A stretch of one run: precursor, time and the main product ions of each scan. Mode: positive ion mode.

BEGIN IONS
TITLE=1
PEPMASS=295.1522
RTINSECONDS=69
136.037 100
120.054 23
86.066 16
166.064 8
165.032 7
84.013 6
164.071 5
119.009 4
182.061 4
231.094 3
121.057 2
123.018 2
102.026 2
137.040 2
147.020 2
69.037 1
103.025 1
186.035 1
186.072 1
91.024 1
END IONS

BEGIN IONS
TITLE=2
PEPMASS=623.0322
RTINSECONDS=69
623.031 100
540.004 84
477.985 30
558.014 25
475.989 18
393.964 15
455.983 14
415.967 11
541.004 10
413.969 9
331.941 8
351.951 6
457.977 4
395.958 4
353.944 4
END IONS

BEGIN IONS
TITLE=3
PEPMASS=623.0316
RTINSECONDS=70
623.032 100
540.003 79
477.984 32
558.016 27
475.987 16
455.981 15
393.961 14
413.971 11
331.943 11
415.966 10
541.007 9
351.949 7
457.977 5
290.915 4
END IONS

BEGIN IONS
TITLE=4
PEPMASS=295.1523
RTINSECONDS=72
136.038 100
120.054 61
86.066 45
165.032 27
84.014 20
166.064 19
123.018 11
147.021 9
182.061 9
159.021 9
119.022 9
103.026 8
186.034 8
91.024 7
110.043 7
137.056 6
164.070 5
131.025 5
230.026 5
231.096 4
107.021 4
69.038 3
166.036 3
84.051 3
95.020 3
186.070 3
121.059 3
77.008 2
END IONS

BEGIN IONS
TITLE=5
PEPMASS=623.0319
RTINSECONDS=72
623.032 100
540.004 88
477.984 33
558.014 27
475.988 19
455.982 19
393.963 17
415.965 13
541.003 11
413.968 10
331.943 8
351.948 7
457.979 6
289.928 4
329.947 4
287.933 4
END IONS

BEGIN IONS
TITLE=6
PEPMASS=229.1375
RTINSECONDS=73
116.044 100
86.066 51
72.048 37
70.033 36
117.046 3
132.076 3
71.036 2
87.069 1
69.037 1
END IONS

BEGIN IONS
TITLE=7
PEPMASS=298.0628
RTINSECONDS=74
136.038 100
159.021 52
103.026 33
131.024 28
137.040 7
77.006 7
91.024 7
86.960 7
105.017 5
70.033 5
104.975 5
160.023 4
110.044 4
104.035 4
166.038 4
164.072 4
161.018 4
115.027 4
84.012 4
79.023 3
120.053 3
87.068 3
95.019 3
84.928 3
245.089 3
156.052 3
159.054 2
121.059 2
END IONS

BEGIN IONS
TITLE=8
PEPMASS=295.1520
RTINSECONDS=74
136.048 100
136.039 95
86.066 66
120.054 61
103.026 53
165.032 47
159.021 43
131.024 35
123.018 23
110.043 19
119.021 19
91.024 16
95.020 15
77.007 15
84.014 15
86.958 14
182.064 14
166.063 14
81.003 12
147.018 12
186.036 12
105.016 12
125.001 10
102.025 9
93.040 8
187.007 8
143.013 8
137.051 8
END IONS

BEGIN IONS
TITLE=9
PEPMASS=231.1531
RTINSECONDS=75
72.048 100
116.044 74
86.066 50
70.033 29
132.076 8
117.047 4
73.052 3
87.069 3
71.036 2
118.048 1
END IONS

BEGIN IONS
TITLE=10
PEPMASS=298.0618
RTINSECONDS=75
159.021 100
136.037 90
131.023 84
103.026 74
77.007 27
110.043 21
105.016 21
91.025 20
104.972 19
79.022 16
86.958 16
104.031 11
161.022 10
102.019 9
109.000 9
147.001 8
160.025 8
140.998 7
132.027 7
135.002 6
138.008 6
95.022 6
144.056 6
130.025 6
160.052 5
115.026 5
227.080 5
138.036 5
END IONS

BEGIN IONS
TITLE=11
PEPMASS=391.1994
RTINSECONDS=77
230.121 100
307.152 35
355.177 32
164.085 15
212.110 13
231.125 13
116.043 12
248.133 7
229.137 7
373.188 6
308.156 6
194.098 5
242.086 5
356.182 5
309.169 4
86.065 3
213.114 3
168.081 3
128.082 3
196.115 2
184.076 2
337.161 2
150.066 2
194.061 2
357.189 2
232.130 2
144.042 2
84.014 2
END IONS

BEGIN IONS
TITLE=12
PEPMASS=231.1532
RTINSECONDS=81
116.044 100
72.048 92
86.066 50
70.032 32
117.048 7
132.077 7
127.007 4
87.069 3
71.037 3
73.052 2
84.051 2
118.048 1
69.036 1
131.038 1
110.043 1
END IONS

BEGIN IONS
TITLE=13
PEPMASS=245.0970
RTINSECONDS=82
199.088 100
143.021 77
157.038 48
84.998 34
153.081 20
96.016 16
111.027 14
155.093 11
121.995 9
139.030 9
125.008 9
120.054 9
185.052 9
103.980 9
97.009 8
245.095 8
115.025 8
81.995 7
121.040 7
140.008 7
136.053 7
138.069 7
112.030 7
95.028 6
200.087 6
139.060 6
126.016 6
165.026 5
END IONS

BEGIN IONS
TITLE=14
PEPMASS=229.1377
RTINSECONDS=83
116.044 100
86.066 56
72.048 43
70.033 36
84.051 4
117.049 3
87.069 2
229.137 2
132.078 2
118.042 2
71.034 1
127.007 1
141.077 1
185.045 1
122.986 1
130.040 1
207.132 1
93.039 1
END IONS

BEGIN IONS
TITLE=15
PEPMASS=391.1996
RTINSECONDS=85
230.122 100
216.105 41
309.168 35
307.153 33
355.176 25
150.068 24
212.110 21
164.085 17
198.093 16
182.097 13
231.126 12
357.190 11
116.044 10
373.187 9
339.180 8
180.081 8
210.094 7
308.157 7
229.138 6
242.086 6
194.097 6
86.066 5
154.063 5
248.134 5
231.152 5
356.178 4
310.172 4
337.164 4
END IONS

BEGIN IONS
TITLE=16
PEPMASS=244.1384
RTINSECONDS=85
84.998 100
199.089 32
143.021 22
157.038 14
185.061 11
144.079 7
121.992 6
111.027 6
130.043 6
187.054 6
170.036 5
129.079 5
153.081 5
139.027 4
138.066 4
86.002 4
101.031 4
83.018 4
84.051 3
87.003 3
113.033 3
176.971 3
103.975 3
139.067 3
201.088 3
110.008 3
125.008 3
86.067 3
END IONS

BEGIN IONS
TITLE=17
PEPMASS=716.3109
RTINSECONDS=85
459.202 100
312.146 52
169.111 49
197.110 35
355.148 31
530.242 31
312.107 28
716.309 28
460.208 26
187.053 21
454.223 20
258.092 19
263.073 13
309.146 12
569.259 12
129.076 11
198.117 11
461.204 11
268.150 10
245.066 10
383.179 9
169.075 9
362.141 9
284.109 9
169.046 9
116.043 8
426.228 8
356.162 8
END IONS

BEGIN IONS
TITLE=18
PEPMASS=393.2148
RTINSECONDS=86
230.122 100
309.169 53
216.105 50
307.152 32
150.068 31
355.176 25
212.109 20
198.093 19
164.085 17
339.181 13
357.191 13
182.097 11
231.125 10
116.044 10
210.094 9
180.081 9
310.173 7
258.119 6
231.152 6
308.158 6
194.098 6
229.137 6
242.086 6
373.188 5
217.108 5
168.081 5
86.065 4
248.133 4
END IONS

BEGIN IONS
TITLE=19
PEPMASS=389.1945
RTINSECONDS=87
230.122 100
307.153 40
355.176 30
212.110 18
216.105 16
309.167 15
164.085 12
173.071 11
116.044 10
231.125 9
198.093 8
229.137 8
373.188 8
150.068 7
132.076 7
194.098 6
248.134 6
102.026 5
182.097 5
170.059 5
86.066 5
143.093 5
308.156 5
357.193 4
242.085 4
144.055 4
337.165 4
189.101 4
END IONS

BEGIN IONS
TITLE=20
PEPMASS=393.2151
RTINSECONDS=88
230.122 100
309.168 46
216.105 39
307.152 34
150.068 30
355.177 26
212.110 17
164.085 16
198.092 15
357.192 12
231.124 12
339.180 10
116.043 10
182.096 10
210.094 9
180.080 8
310.171 8
229.138 6
154.064 6
194.098 6
308.155 5
373.187 5
337.166 5
128.080 5
231.153 5
242.086 5
356.181 5
86.065 4
END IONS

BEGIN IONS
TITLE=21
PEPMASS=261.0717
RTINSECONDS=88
170.038 100
188.050 28
142.041 23
171.041 7
145.051 6
115.028 4
118.039 3
143.043 2
86.066 2
160.053 2
189.053 2
130.039 1
146.036 1
END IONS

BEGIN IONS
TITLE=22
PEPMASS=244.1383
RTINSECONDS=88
84.998 100
144.077 19
185.059 15
83.017 12
86.066 10
101.030 10
157.039 10
199.092 10
143.019 10
100.084 9
135.073 7
183.046 7
167.009 7
131.976 7
70.032 7
199.067 7
125.998 6
158.032 6
110.042 6
91.027 6
121.991 6
138.043 5
244.137 5
98.032 5
184.094 5
END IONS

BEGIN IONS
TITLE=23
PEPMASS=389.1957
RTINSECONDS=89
230.121 100
307.153 42
355.176 30
173.070 19
212.110 17
164.085 16
309.168 15
216.104 14
150.067 11
132.076 10
231.124 9
102.026 8
86.066 8
116.043 8
373.187 8
248.134 7
194.098 7
229.139 6
155.058 6
189.103 6
136.015 6
143.092 6
242.085 5
170.059 5
198.093 5
308.156 5
201.069 5
210.094 5
END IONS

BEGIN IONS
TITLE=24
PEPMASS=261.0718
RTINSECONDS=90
170.038 100
188.050 26
142.040 23
171.042 10
145.051 7
115.028 3
189.054 3
143.045 2
160.053 2
118.040 1
END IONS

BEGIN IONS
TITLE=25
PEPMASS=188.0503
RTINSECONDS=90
115.027 100
170.038 87
142.041 68
116.024 16
171.041 14
140.025 13
143.045 11
120.053 5
117.031 4
141.029 3
146.036 3
188.051 2
118.039 2
130.038 2
160.051 2
END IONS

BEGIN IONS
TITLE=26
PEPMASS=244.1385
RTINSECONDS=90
84.997 100
83.019 28
185.059 18
101.031 10
86.002 7
110.042 5
84.051 4
120.054 4
86.066 4
244.135 4
228.058 4
118.037 3
156.056 3
103.007 3
149.032 3
95.032 3
170.041 3
129.075 3
130.042 2
92.025 2
144.077 2
114.994 2
91.021 2
141.076 2
158.038 2
84.930 2
186.059 2
END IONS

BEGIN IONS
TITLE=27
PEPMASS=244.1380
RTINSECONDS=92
84.998 100
83.018 20
185.059 12
101.032 9
144.076 8
86.065 5
84.050 4
244.138 3
187.077 3
86.001 3
110.043 3
129.052 3
162.091 3
129.075 3
170.044 2
120.055 2
156.053 2
208.013 2
144.055 2
199.072 2
186.069 1
130.043 1
103.008 1
104.020 1
228.062 1
60.047 1
164.096 1
196.067 1
END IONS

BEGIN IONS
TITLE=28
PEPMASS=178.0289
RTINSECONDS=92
120.054 100
103.026 53
136.014 32
108.017 26
178.029 9
91.025 7
160.017 7
121.041 7
132.021 5
93.042 5
77.008 5
81.001 3
147.985 3
118.039 3
105.016 2
80.019 2
109.020 2
67.979 2
119.053 2
137.018 2
105.031 2
150.031 2
104.024 2
84.049 1
119.035 1
95.019 1
80.933 1
161.020 1
END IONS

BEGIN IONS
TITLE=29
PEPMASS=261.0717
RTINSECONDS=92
170.038 100
188.050 25
142.041 21
171.042 10
145.052 6
115.026 3
189.053 3
118.040 3
143.045 2
172.045 1
160.053 1
178.029 1
140.025 1
END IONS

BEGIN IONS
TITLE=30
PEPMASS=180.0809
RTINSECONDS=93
120.054 100
103.026 49
136.014 10
108.017 9
121.038 8
93.041 7
121.058 7
91.025 5
77.006 5
178.029 4
105.015 3
104.029 3
119.045 2
165.997 2
160.016 2
132.020 2
95.020 2
80.018 1
147.986 1
102.019 1
118.039 1
137.018 1
105.039 1
END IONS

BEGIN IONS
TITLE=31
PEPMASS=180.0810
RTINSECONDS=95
120.054 100
103.026 46
136.013 22
108.017 15
77.007 10
147.984 8
178.030 7
121.056 7
91.024 6
132.020 5
121.039 5
160.020 3
104.029 3
105.009 3
150.033 3
105.035 3
122.044 3
94.038 2
118.037 2
93.040 2
95.021 2
165.993 2
134.072 2
82.005 2
122.922 2
81.001 2
END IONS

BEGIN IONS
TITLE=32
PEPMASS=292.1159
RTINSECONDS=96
136.051 100
188.050 76
146.036 35
119.023 24
91.025 18
120.054 17
144.057 12
159.069 12
189.054 8
170.038 7
118.038 7
132.055 7
205.079 5
130.038 5
137.053 4
147.039 4
100.989 4
186.070 2
84.014 2
86.067 2
103.026 2
115.025 2
158.063 2
166.066 2
246.108 2
232.082 1
145.060 1
107.022 1
END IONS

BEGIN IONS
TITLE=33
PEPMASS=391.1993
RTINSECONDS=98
230.122 100
307.152 30
355.175 28
212.109 17
309.169 15
216.106 12
164.085 11
231.125 10
150.067 8
116.043 8
248.134 7
242.086 6
373.188 6
308.156 6
213.114 5
229.138 5
194.098 5
170.060 5
128.082 5
120.053 4
356.182 4
86.067 4
337.164 3
136.013 3
194.059 3
198.095 3
357.189 3
263.160 2
END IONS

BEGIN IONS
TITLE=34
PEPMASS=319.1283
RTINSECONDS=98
188.050 100
130.039 50
146.036 44
159.069 26
170.038 21
243.060 16
144.058 15
171.070 12
239.064 12
169.055 10
189.053 10
285.073 9
182.039 9
132.056 9
215.063 8
260.088 7
225.049 7
211.066 6
118.039 6
87.024 6
221.053 5
197.051 5
131.043 4
142.037 4
147.042 4
158.060 4
256.092 4
185.050 3
END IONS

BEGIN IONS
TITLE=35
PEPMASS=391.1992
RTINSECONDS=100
230.121 100
307.153 39
355.177 32
212.109 22
164.085 16
231.124 13
309.168 13
216.103 10
150.068 8
116.043 7
373.188 7
308.155 7
356.178 6
337.165 6
120.055 5
242.086 5
229.138 5
187.067 5
198.094 5
128.080 5
248.135 5
159.070 5
132.056 5
194.097 4
168.080 4
170.059 4
96.016 4
86.065 4
END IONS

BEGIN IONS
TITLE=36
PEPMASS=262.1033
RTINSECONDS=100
188.050 100
146.036 71
170.038 33
159.069 23
120.054 23
132.056 17
144.057 17
130.040 13
118.039 12
142.040 8
189.053 7
171.068 5
147.038 5
202.024 5
205.079 4
103.026 4
158.061 4
145.057 3
171.042 3
169.055 3
181.055 2
216.096 2
160.071 2
154.041 2
85.009 2
115.028 2
143.048 2
160.052 2
END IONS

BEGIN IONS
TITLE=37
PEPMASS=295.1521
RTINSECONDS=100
136.051 100
100.988 34
120.055 24
119.023 23
91.025 10
137.054 9
84.013 7
177.010 5
86.067 5
189.055 5
248.068 4
147.041 4
146.036 4
70.032 3
149.051 3
109.037 3
121.039 3
110.041 3
95.021 3
84.050 3
72.048 3
131.020 3
231.023 2
129.078 2
83.031 2
170.039 2
109.075 2
102.009 2
END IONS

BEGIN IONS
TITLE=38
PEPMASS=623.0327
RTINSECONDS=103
623.031 100
540.003 85
477.983 30
558.015 29
393.961 17
455.983 16
475.991 16
541.004 11
415.966 11
413.970 11
331.943 8
457.978 7
351.951 6
478.984 4
END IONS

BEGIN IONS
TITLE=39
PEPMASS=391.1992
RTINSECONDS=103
230.122 100
307.152 37
355.176 34
212.109 21
164.084 14
231.124 11
116.043 10
229.136 8
132.056 7
373.185 7
308.157 7
194.099 6
309.171 6
216.099 6
248.134 6
187.067 5
242.084 5
120.054 5
356.179 4
128.081 4
86.066 3
170.058 3
213.115 3
159.071 3
249.137 3
126.031 3
170.096 3
165.088 3
END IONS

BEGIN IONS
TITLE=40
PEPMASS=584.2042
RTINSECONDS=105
325.089 100
147.035 35
231.027 29
454.136 28
437.143 15
177.011 15
326.092 14
149.050 13
379.101 12
566.190 11
327.086 10
436.125 9
181.027 9
254.047 9
199.053 7
293.084 6
584.206 6
288.049 5
567.198 5
308.063 5
296.061 5
118.006 5
455.144 5
148.037 4
208.986 4
268.063 4
391.100 3
438.152 3
END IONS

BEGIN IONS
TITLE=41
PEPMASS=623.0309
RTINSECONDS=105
623.031 100
540.003 80
477.984 30
558.015 26
475.989 18
393.963 16
455.983 11
415.966 10
413.970 9
331.943 9
541.004 8
351.950 6
457.979 5
289.933 4
269.924 4
END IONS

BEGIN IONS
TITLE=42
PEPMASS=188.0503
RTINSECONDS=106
170.038 100
115.027 91
142.041 74
140.025 26
116.025 24
143.047 14
118.038 12
171.042 12
141.030 5
146.036 4
188.051 3
117.031 3
160.052 2
91.024 2
134.035 2
84.052 2
128.028 2
144.054 2
110.946 2
89.008 1
129.017 1
130.036 1
132.060 1
95.024 1
103.028 1
END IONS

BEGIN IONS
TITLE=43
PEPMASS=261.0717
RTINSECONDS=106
170.038 100
188.050 29
142.041 21
171.042 9
145.051 6
115.027 4
118.039 3
120.054 3
146.036 3
189.054 3
160.053 2
143.044 2
144.055 1
132.056 1
END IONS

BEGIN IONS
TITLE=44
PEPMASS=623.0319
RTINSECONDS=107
623.033 100
540.004 80
477.984 32
558.015 28
475.988 20
393.962 15
455.981 11
331.943 10
413.969 10
541.005 9
415.967 9
351.949 6
289.929 5
457.976 5
353.946 4
478.980 4
END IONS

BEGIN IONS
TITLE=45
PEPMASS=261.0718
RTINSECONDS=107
170.038 100
188.050 26
142.041 23
171.042 10
145.052 6
115.027 4
118.038 3
143.045 2
189.053 2
160.052 2
140.025 1
120.055 1
END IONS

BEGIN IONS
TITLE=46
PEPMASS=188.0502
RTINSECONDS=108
170.038 100
115.027 99
142.041 77
140.024 27
116.024 19
143.046 12
171.041 8
141.030 4
118.039 3
117.028 3
146.037 3
91.026 2
160.052 2
128.022 1
188.048 1
END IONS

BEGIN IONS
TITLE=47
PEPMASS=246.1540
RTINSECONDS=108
84.998 100
86.066 21
187.075 11
144.078 7
246.150 4
84.050 3
86.000 3
202.065 3
87.071 3
69.037 3
129.052 2
139.031 2
132.053 2
130.039 2
145.078 2
188.057 2
103.009 2
119.046 2
120.054 2
185.042 2
185.086 1
105.042 1
129.079 1
87.006 1
118.037 1
END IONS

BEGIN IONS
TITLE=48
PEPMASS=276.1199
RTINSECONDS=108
188.051 100
146.036 55
144.056 18
132.055 14
159.070 12
170.037 10
147.039 9
130.040 8
118.038 7
205.078 6
189.054 5
143.050 3
171.066 2
160.053 2
168.062 2
129.042 2
169.051 2
142.040 2
145.059 2
158.057 2
105.042 2
190.060 2
230.115 1
187.064 1
225.082 1
171.040 1
119.041 1
84.050 1
END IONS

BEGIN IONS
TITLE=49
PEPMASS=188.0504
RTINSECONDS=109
115.027 100
170.038 91
142.041 74
140.025 30
116.024 23
143.046 10
171.042 9
141.031 5
91.024 3
118.040 3
160.051 2
146.036 2
89.007 2
188.048 2
117.027 1
103.026 1
84.050 1
129.019 1
144.051 1
END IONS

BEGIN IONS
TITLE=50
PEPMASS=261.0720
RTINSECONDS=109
170.038 100
188.050 26
142.041 21
171.041 9
145.052 6
115.027 3
118.038 3
143.044 2
189.054 2
160.053 1
END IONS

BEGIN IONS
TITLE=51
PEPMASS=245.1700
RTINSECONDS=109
86.066 100
84.998 78
69.037 13
144.078 8
187.076 3
84.051 3
132.077 3
86.000 3
87.071 2
187.056 2
110.044 2
128.043 2
154.050 2
130.039 2
130.064 2
134.011 2
133.079 1
85.036 1
105.043 1
230.060 1
79.021 1
144.032 1
103.025 1
167.974 1
145.040 1
END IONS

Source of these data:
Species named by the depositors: Several mushrooms species
Instrument: impact HD
Setting: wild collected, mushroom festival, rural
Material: mushroom fruiting body tissue
Extract: methanol
Data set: Mount Pisgah Mushrooms 2019 Samples
